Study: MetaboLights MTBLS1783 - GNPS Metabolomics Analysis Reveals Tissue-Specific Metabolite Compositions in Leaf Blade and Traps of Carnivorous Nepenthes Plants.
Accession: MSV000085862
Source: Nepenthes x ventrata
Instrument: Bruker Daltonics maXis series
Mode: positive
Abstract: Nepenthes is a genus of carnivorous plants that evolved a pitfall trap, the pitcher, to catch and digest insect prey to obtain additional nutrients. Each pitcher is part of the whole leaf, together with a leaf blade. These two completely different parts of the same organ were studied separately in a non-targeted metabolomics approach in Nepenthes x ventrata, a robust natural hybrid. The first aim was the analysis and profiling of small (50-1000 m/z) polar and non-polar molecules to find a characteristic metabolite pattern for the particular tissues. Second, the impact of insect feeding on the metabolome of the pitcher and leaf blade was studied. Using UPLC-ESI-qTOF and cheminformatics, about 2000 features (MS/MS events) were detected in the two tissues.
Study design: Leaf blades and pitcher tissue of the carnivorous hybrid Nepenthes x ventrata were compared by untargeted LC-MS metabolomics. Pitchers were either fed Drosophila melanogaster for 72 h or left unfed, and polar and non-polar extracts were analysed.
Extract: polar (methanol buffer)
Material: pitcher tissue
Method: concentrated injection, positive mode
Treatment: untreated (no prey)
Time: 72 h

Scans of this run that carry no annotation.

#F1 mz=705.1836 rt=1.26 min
peak_mz        abundance [%]
-----------------------------
120.946        7
122.924        14
137.943        7
148.942        8
225.987        7
242.880        6
286.020        6
302.982        7
322.955        7
333.003        8
403.055        8
487.033        7
543.129        24
544.139        9
568.037        6
583.043        7
616.947        7
705.186        100

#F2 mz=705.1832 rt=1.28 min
peak_mz        abundance [%]
-----------------------------
122.925        6
198.937        4
207.043        3
223.047        4
229.985        5
246.051        3
296.001        4
321.936        4
356.923        4
364.069        4
378.896        3
403.050        3
408.922        3
538.868        3
543.128        21
544.125        4
608.469        4
705.190        100

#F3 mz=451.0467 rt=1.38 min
peak_mz        abundance [%]
-----------------------------
147.048        11
160.995        8
163.073        9
199.949        14
201.038        8
216.974        11
231.028        11
262.992        10
270.966        10
271.029        12
278.996        6
312.050        14
328.997        6
341.954        12
349.038        15
362.097        8
395.739        10
451.048        100

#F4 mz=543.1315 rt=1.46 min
peak_mz        abundance [%]
-----------------------------
63.890         6
117.978        5
131.951        6
143.950        5
174.967        6
199.006        6
201.952        6
223.020        9
234.982        9
277.059        6
285.087        6
321.043        4
374.096        6
409.051        5
419.353        6
423.037        8
541.171        5
543.131        100

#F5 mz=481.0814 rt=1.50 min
peak_mz        abundance [%]
-----------------------------
162.969        8
180.973        100
182.973        19
186.031        11
198.986        46
199.985        8
200.982        12
211.986        8
212.980        8
217.007        8
240.990        13
301.015        80
302.013        10
303.016        11
317.968        8
319.025        11
320.030        10
345.100        8

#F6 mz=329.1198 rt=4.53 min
peak_mz        abundance [%]
-----------------------------
122.962        7
205.028        12
205.986        5
211.059        11
231.064        15
310.094        9
329.121        100

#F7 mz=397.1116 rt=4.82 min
peak_mz        abundance [%]
-----------------------------
125.057        4
127.036        3
132.002        3
151.037        13
151.057        2
166.061        3
190.062        12
191.072        9
192.079        3
192.866        4
193.049        6
217.048        5
232.066        4
235.060        100
235.095        5
236.061        16
237.062        4
277.074        4

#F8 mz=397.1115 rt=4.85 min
peak_mz        abundance [%]
-----------------------------
68.996         4
95.053         3
132.055        3
149.062        3
151.040        18
161.058        7
162.061        2
190.063        11
191.071        11
193.051        11
193.073        2
201.055        2
217.052        8
234.880        2
235.028        3
235.061        100
236.063        17
316.281        3

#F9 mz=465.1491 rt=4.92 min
peak_mz        abundance [%]
-----------------------------
95.045         10
123.045        15
139.039        7
147.044        35
151.038        100
152.043        10
163.075        11
165.054        12
181.047        9
193.045        8
207.066        21
267.070        12
287.054        44
288.060        18
296.055        10
303.085        79
304.092        13
463.085        8

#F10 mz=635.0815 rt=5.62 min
peak_mz        abundance [%]
-----------------------------
194.971        15
210.987        17
222.994        11
232.968        13
301.987        14
314.997        27
317.009        22
326.993        13
338.989        12
343.997        100
345.004        72
346.007        13
347.005        11
464.016        18
482.024        11
484.040        14
496.057        13
497.059        14

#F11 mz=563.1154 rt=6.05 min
peak_mz        abundance [%]
-----------------------------
123.043        58
153.020        15
163.038        23
181.049        13
189.055        26
205.054        13
207.032        18
207.061        17
213.058        14
214.056        18
217.050        15
241.047        19
259.059        100
271.059        47
391.986        17
393.098        60
409.652        13
563.117        36

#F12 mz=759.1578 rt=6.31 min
peak_mz        abundance [%]
-----------------------------
173.061        18
260.984        13
273.993        15
298.994        13
302.996        66
303.996        20
305.009        20
341.013        62
371.020        15
378.038        13
406.044        12
407.040        100
408.045        22
410.050        16
417.042        19
435.054        43
436.047        12
597.102        39

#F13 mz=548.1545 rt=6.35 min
peak_mz        abundance [%]
-----------------------------
64.926         13
69.035         9
85.027         21
98.974         9
101.036        9
109.026        8
227.008        11
229.016        24
245.008        14
247.024        15
265.038        17
277.068        19
279.066        9
331.047        10
372.096        100
373.094        9
391.067        17
392.065        9

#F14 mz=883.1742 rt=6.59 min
peak_mz        abundance [%]
-----------------------------
123.044        10
129.915        6
151.037        23
153.018        100
247.063        6
259.058        17
271.061        67
283.059        31
287.052        12
303.048        14
393.092        17
409.090        29
410.094        13
411.110        16
441.087        9
443.096        11
563.120        10
579.108        9

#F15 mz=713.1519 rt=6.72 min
peak_mz        abundance [%]
-----------------------------
108.097        13
123.045        16
152.934        13
153.019        40
163.079        10
194.054        11
203.034        11
245.052        10
259.056        12
270.877        10
271.062        46
283.059        58
287.051        22
299.052        10
388.172        11
409.091        100
410.092        12
416.831        9

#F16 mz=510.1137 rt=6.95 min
peak_mz        abundance [%]
-----------------------------
69.021         10
123.044        64
127.039        17
135.044        10
149.027        11
151.038        10
153.018        100
153.058        12
163.037        9
174.025        9
195.033        12
247.058        16
264.048        25
273.055        17
297.035        9
323.050        10
331.069        10
358.086        19

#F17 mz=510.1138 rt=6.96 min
peak_mz        abundance [%]
-----------------------------
99.043         9
123.042        100
127.039        28
135.042        12
139.038        11
147.044        20
153.018        89
154.022        29
165.054        14
206.039        12
245.044        10
247.059        10
264.049        25
265.058        19
273.058        22
282.062        18
358.090        10
397.099        9

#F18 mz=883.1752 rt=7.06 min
peak_mz        abundance [%]
-----------------------------
123.043        13
153.018        100
154.025        16
179.039        11
247.057        14
271.060        62
283.057        28
287.056        20
295.068        13
303.050        20
304.051        19
331.048        11
332.049        10
390.077        12
407.076        13
409.096        15
441.082        12
563.117        19

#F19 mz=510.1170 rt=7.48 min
peak_mz        abundance [%]
-----------------------------
74.006         26
76.038         10
84.044         42
85.042         10
130.049        56
131.045        21
160.006        13
163.038        10
175.038        10
177.033        100
178.033        14
187.038        21
192.998        23
205.049        73
218.027        34
260.037        16
321.055        15
363.064        70

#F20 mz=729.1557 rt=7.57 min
peak_mz        abundance [%]
-----------------------------
123.045        29
127.038        74
139.041        18
151.037        34
153.017        100
153.045        21
154.022        22
163.038        40
179.035        27
247.060        48
257.042        22
271.062        20
273.075        34
283.058        23
287.054        77
289.074        52
407.075        36
435.107        18

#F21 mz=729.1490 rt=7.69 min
peak_mz        abundance [%]
-----------------------------
123.045        43
127.039        33
135.043        26
139.039        28
153.017        100
163.039        42
245.039        14
247.059        21
269.047        13
275.089        12
287.053        49
289.073        26
301.068        16
319.046        15
339.068        13
409.097        14
433.099        14
441.081        14

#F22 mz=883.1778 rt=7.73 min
peak_mz        abundance [%]
-----------------------------
127.039        7
149.969        7
153.018        100
154.020        9
163.039        9
203.067        6
247.066        22
269.045        7
271.057        21
274.699        10
287.052        8
299.061        8
303.056        7
331.049        9
409.088        10
441.084        22
442.088        7
711.125        8

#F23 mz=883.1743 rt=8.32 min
peak_mz        abundance [%]
-----------------------------
123.044        53
139.040        12
153.018        100
154.020        10
163.038        17
247.061        26
271.061        66
272.065        16
283.061        10
287.055        14
291.049        14
295.057        19
299.051        13
331.046        9
409.088        14
421.094        9
441.081        30
442.082        8

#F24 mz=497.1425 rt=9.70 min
peak_mz        abundance [%]
-----------------------------
123.042        14
139.038        100
139.056        15
147.043        9
181.114        8
207.063        21
237.072        5
367.081        6
379.052        12
390.074        7

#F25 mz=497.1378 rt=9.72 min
peak_mz        abundance [%]
-----------------------------
86.058         8
136.065        11
139.038        100
165.172        8
175.036        12
181.051        9
207.066        11
207.089        5
273.080        10
307.095        4
334.991        7

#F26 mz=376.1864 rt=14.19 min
peak_mz        abundance [%]
-----------------------------
119.050        8
168.032        7
192.887        7
195.088        5
213.093        26
213.117        9
214.095        10
287.125        10
360.228        7
361.166        100
362.077        5
362.165        7
363.165        4

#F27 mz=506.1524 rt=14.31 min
peak_mz        abundance [%]
-----------------------------
217.982        6
269.086        12
301.089        10
332.845        6
343.096        65
344.102        100
345.129        9
346.103        7
357.935        5
397.412        7
409.974        12
422.074        6
464.950        6
490.401        6

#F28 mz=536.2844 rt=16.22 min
peak_mz        abundance [%]
-----------------------------
95.049         7
104.073        12
122.080        100
177.088        4
184.072        8
187.014        6
197.913        9
215.027        6
231.899        8
288.848        5
302.966        8
334.856        9
415.221        6
514.010        6
519.953        6

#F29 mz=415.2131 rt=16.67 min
peak_mz        abundance [%]
-----------------------------
119.037        6
119.085        100
120.090        21
137.058        7
161.096        12
263.239        10
322.762        5

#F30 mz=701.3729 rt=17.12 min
peak_mz        abundance [%]
-----------------------------
173.039        8
178.974        15
259.081        12
290.025        9
330.789        8
347.090        9
407.794        9
539.316        29
699.353        6
701.372        100

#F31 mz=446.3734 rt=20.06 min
peak_mz        abundance [%]
-----------------------------
77.043         7
108.090        8
135.082        7
136.089        14
149.095        13
151.088        7
163.110        9
164.085        8
165.089        100
166.091        16
166.129        8
191.106        7
203.109        7
204.946        9
225.150        7
266.107        7
427.350        9
446.371        18

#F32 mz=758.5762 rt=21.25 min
peak_mz        abundance [%]
-----------------------------
86.096         12
124.996        5
184.074        100
184.114        6
185.083        7
231.050        5
258.135        6
385.178        4
462.336        3
561.227        6
618.545        5

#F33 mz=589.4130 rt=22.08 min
peak_mz        abundance [%]
-----------------------------
67.056         9
81.068         6
87.043         6
95.086         9
133.100        12
144.858        9
145.027        11
171.041        7
177.054        100
177.080        11
178.064        11
218.201        4
260.992        8
426.040        5
525.379        7
565.784        7
570.411        7
589.413        10

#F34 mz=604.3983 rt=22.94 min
peak_mz        abundance [%]
-----------------------------
137.060        22
219.120        15
322.107        91
323.112        19
433.206        28
446.218        49
447.220        21
474.206        24
477.238        17
491.210        15
501.224        17
519.236        56
547.234        100
548.231        15
563.148        15
579.260        55
589.239        18
604.402        95

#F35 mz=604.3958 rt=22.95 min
peak_mz        abundance [%]
-----------------------------
122.059        13
141.090        12
226.041        11
322.106        76
366.163        11
433.204        11
444.702        13
445.197        11
473.202        39
474.205        33
475.206        32
491.206        21
501.226        21
505.237        11
519.236        46
547.234        100
579.260        35
604.402        50

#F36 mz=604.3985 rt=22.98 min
peak_mz        abundance [%]
-----------------------------
135.043        16
252.919        18
322.108        55
323.120        13
446.204        26
447.220        21
473.197        28
474.197        16
475.220        43
487.240        18
491.207        15
519.239        100
547.232        89
548.238        13
578.247        13
579.262        61
591.226        17
604.405        64

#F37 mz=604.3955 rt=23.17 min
peak_mz        abundance [%]
-----------------------------
107.077        11
137.093        13
173.133        8
185.136        10
188.074        5
273.332        8
322.109        55
323.117        6
324.119        8
461.205        6
487.450        6
506.228        5
541.961        5
547.263        8
585.414        9
586.400        11
602.342        10
604.401        100

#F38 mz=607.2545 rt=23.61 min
peak_mz        abundance [%]
-----------------------------
177.061        12
275.196        9
313.280        10
322.104        12
412.274        12
445.260        10
460.218        12
461.190        12
474.215        11
506.239        17
519.235        11
546.833        10
547.241        35
548.240        20
578.251        13
579.253        18
588.309        9
607.261        100

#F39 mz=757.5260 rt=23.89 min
peak_mz        abundance [%]
-----------------------------
58.971         3
81.068         4
83.087         3
95.085         14
119.085        4
123.114        3
124.997        4
145.102        3
151.111        3
161.096        3
184.073        100
262.222        4
301.213        3
301.253        3
335.256        8
479.293        6
480.308        4
757.529        9

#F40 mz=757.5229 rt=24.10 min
peak_mz        abundance [%]
-----------------------------
86.095         5
93.069         7
105.069        3
109.099        5
121.101        4
123.116        4
125.000        4
133.103        4
135.076        3
149.135        4
184.072        100
185.076        5
213.164        3
261.218        3
341.245        3
352.257        3
369.236        3
757.526        13

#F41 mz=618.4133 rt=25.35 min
peak_mz        abundance [%]
-----------------------------
107.084        5
335.255        9
336.122        8
341.302        8
446.207        9
447.217        11
474.204        19
475.214        12
487.214        9
491.208        8
501.228        7
519.208        6
533.255        58
561.249        100
562.251        7
589.240        6
593.275        32
618.417        20

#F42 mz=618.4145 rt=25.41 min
peak_mz        abundance [%]
-----------------------------
336.123        4
341.304        5
433.201        5
446.210        11
447.217        13
461.195        4
473.197        7
474.205        14
475.213        21
487.208        6
491.207        5
501.231        8
519.200        5
533.255        53
561.249        100
589.240        4
593.273        34
618.416        8

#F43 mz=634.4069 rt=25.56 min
peak_mz        abundance [%]
-----------------------------
54.990         9
123.118        7
133.102        8
178.107        10
179.142        9
200.070        27
201.074        20
206.168        7
309.130        8
336.124        100
337.124        23
337.275        11
339.286        8
569.779        8
616.368        8
617.393        15
632.393        23
634.397        11

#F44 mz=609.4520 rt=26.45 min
peak_mz        abundance [%]
-----------------------------
69.069         33
73.048         18
93.073         18
95.014         26
95.087         24
97.066         27
105.069        25
107.087        26
133.102        26
145.101        20
147.066        19
147.119        31
266.997        21
275.200        22
281.051        27
355.069        28
547.276        23
609.450        100

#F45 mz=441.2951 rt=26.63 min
peak_mz        abundance [%]
-----------------------------
57.003         9
57.074         14
79.054         9
119.087        9
137.059        11
140.040        9
147.062        11
151.111        9
157.148        9
195.122        8
207.176        9
231.212        11
288.124        9
328.712        9
360.360        9
421.370        8
422.398        9
441.296        100

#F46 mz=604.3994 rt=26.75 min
peak_mz        abundance [%]
-----------------------------
83.086         9
83.096         10
181.124        10
195.120        10
200.068        29
201.068        11
238.988        9
240.104        11
251.129        9
310.991        11
322.108        100
323.106        18
389.379        9
440.382        9
547.275        16
586.375        9
586.403        11
604.400        88

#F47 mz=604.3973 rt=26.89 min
peak_mz        abundance [%]
-----------------------------
67.055         5
150.053        5
161.058        6
165.126        5
178.964        5
200.070        22
201.072        9
295.115        5
310.107        7
311.108        6
322.106        100
323.115        11
324.105        6
324.126        6
547.275        8
586.395        6
587.389        8
604.403        94

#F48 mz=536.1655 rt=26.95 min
peak_mz        abundance [%]
-----------------------------
73.047         31
91.056         11
147.065        44
149.044        26
151.041        9
167.056        19
207.032        13
281.051        100
282.053        28
283.049        12
299.061        42
300.059        11
341.023        10
359.023        11
415.036        12
417.035        11
503.106        14
504.112        14

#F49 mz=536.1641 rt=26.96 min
peak_mz        abundance [%]
-----------------------------
73.047         33
91.056         15
147.065        51
149.045        27
167.057        22
223.063        9
265.019        16
281.051        100
282.053        24
283.046        14
299.061        61
300.064        12
326.967        15
415.034        29
503.110        20
504.106        10
519.137        9
536.161        11

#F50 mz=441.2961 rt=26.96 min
peak_mz        abundance [%]
-----------------------------
55.999         5
70.064         8
95.085         6
100.067        6
107.084        13
111.082        6
122.093        8
133.087        7
139.115        7
151.147        8
171.006        11
191.179        6
194.996        7
240.152        6
240.228        7
315.151        7
385.238        6
441.296        100

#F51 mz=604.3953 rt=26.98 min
peak_mz        abundance [%]
-----------------------------
200.068        5
276.104        6
322.108        70
323.108        15
433.235        6
447.216        5
459.215        10
460.226        13
461.235        11
474.236        6
487.252        12
505.222        8
519.239        11
547.272        100
575.271        6
579.293        5
586.394        6
604.400        64

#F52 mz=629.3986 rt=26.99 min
peak_mz        abundance [%]
-----------------------------
57.069         11
73.045         10
85.027         12
89.058         26
91.055         15
99.079         11
113.059        11
223.063        17
224.066        19
266.997        17
281.049        11
295.141        15
299.062        11
355.066        13
371.099        18
373.100        14
403.212        12
629.403        100

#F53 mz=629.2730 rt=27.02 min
peak_mz        abundance [%]
-----------------------------
85.101         9
105.072        10
155.184        8
246.000        7
270.130        7
294.227        7
355.073        8
356.074        7
371.096        11
371.257        9
373.106        8
455.354        7
484.217        7
507.235        8
538.221        9
582.288        7
596.289        11
629.273        100

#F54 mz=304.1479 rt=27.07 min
peak_mz        abundance [%]
-----------------------------
182.088        3
185.063        5
187.074        7
193.079        10
194.070        3
200.084        9
207.091        5
208.094        4
212.080        3
214.079        4
230.129        9
235.117        3
237.121        100
238.126        5
244.129        27
245.132        6
260.136        4
274.139        7

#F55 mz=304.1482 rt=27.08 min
peak_mz        abundance [%]
-----------------------------
193.076        10
199.080        5
200.083        16
201.089        4
202.099        5
207.091        4
208.098        12
222.093        4
230.129        7
236.108        4
237.120        100
238.122        7
244.129        36
245.129        6
258.126        8
260.141        8
265.130        7
274.136        6

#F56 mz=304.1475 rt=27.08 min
peak_mz        abundance [%]
-----------------------------
180.074        6
187.081        3
188.085        3
193.074        4
194.083        5
200.083        11
201.089        9
207.093        6
208.098        6
215.107        3
230.130        5
237.120        100
238.122        4
244.128        29
245.130        4
258.123        4
260.138        5
274.141        4

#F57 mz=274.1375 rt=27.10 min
peak_mz        abundance [%]
-----------------------------
111.079        9
146.098        10
166.055        10
167.105        10
169.121        10
179.061        12
193.075        13
194.082        12
195.101        11
199.074        25
199.840        11
200.085        11
208.168        12
216.110        15
222.096        9
230.128        11
237.119        100
238.950        12

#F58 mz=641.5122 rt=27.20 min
peak_mz        abundance [%]
-----------------------------
55.054         14
69.069         12
93.069         18
95.083         27
97.065         23
109.102        20
121.099        23
151.074        14
163.147        24
164.149        12
181.125        13
183.005        13
185.136        13
261.250        15
293.221        13
312.928        12
363.300        13
641.515        100

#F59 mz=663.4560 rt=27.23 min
peak_mz        abundance [%]
-----------------------------
137.053        12
177.164        9
231.082        8
264.078        9
281.008        10
294.845        8
363.166        14
383.140        24
439.200        34
439.832        12
440.200        28
491.832        10
495.265        100
496.267        9
551.322        11
607.389        11
661.224        9
663.464        36

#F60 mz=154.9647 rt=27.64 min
peak_mz        abundance [%]
-----------------------------
53.939         12
67.053         11
67.937         12
70.940         14
71.929         100
72.936         12
85.938         12
88.952         25
103.955        8
112.957        10
115.942        10
130.968        33
139.973        10
143.944        10
144.965        9
148.983        9
149.976        10
152.969        13

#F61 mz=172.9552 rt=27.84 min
peak_mz        abundance [%]
-----------------------------
71.930         8
72.937         24
84.938         9
89.939         60
90.903         14
100.078        9
100.943        16
107.949        19
108.915        11
112.955        27
117.944        14
118.908        15
125.959        30
130.931        7
130.972        12
131.928        19
148.977        100
149.941        19
